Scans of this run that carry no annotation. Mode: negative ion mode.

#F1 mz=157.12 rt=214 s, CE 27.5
87.02	7
97.82	11
98.95	5
110.88	8
112.89	99
125.04	9
128.13	8
129.33	12
138.06	6
139.08	42
157.01	999

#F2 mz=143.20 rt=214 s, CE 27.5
97.03	9
99.22	26
111.03	6
113.03	6
125.06	22
143.06	999

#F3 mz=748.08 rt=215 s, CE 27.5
506.89	46
516.83	75
667.18	78
688.98	109
689.84	105
692.40	52
698.89	108
703.08	103
703.78	931
708.54	89
709.84	152
710.86	92
714.44	999
715.14	193
727.99	86
732.56	516
736.95	300

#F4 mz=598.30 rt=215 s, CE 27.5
516.77	473
517.51	114
562.80	718
567.29	142
571.52	385
580.73	58
585.78	999
586.94	46
589.43	537

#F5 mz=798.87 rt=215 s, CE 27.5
750.02	49
754.40	561
760.96	69
765.32	999
775.56	99
783.21	182
783.87	53
787.70	107

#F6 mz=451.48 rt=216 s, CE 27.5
225.18	999
226.19	123
367.30	142
433.34	537
434.39	143

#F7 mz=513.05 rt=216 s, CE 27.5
437.34	54
451.39	999
454.61	46
468.36	111
495.53	181

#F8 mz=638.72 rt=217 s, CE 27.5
472.40	60
516.57	223
517.20	134
603.33	999
612.14	395
617.87	106
623.19	88
626.41	609
629.01	95
629.98	54

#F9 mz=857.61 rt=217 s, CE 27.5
746.64	999
747.47	113

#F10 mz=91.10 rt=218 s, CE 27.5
58.90	68
71.00	79
88.92	25
91.10	999

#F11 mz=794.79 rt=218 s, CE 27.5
717.13	51
742.45	45
776.36	75
777.02	119
785.67	999
786.53	124

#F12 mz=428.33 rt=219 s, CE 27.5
153.12	64
227.15	157
335.28	170
336.29	43
353.25	411
354.30	198
366.37	70
367.42	43
371.23	43
384.47	132
385.46	111
392.47	41
409.38	95
410.30	999
411.33	123

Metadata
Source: Rattus norvegicus
MS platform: Thermo Q Exactive Orbitrap
Study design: Study of cerebral metabolite pools in rat brain after acute cocaine injection and after withdrawal following repeated cocaine, compared with controls.
Sample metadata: material: brain tissue; method: negative mode, reversed phase C18-PFP; chromatography: Reversed phase; ACE Excel 2 C18-PFP (100 x 2.1mm, 2um)
Data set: Cocaine administration and withdrawal
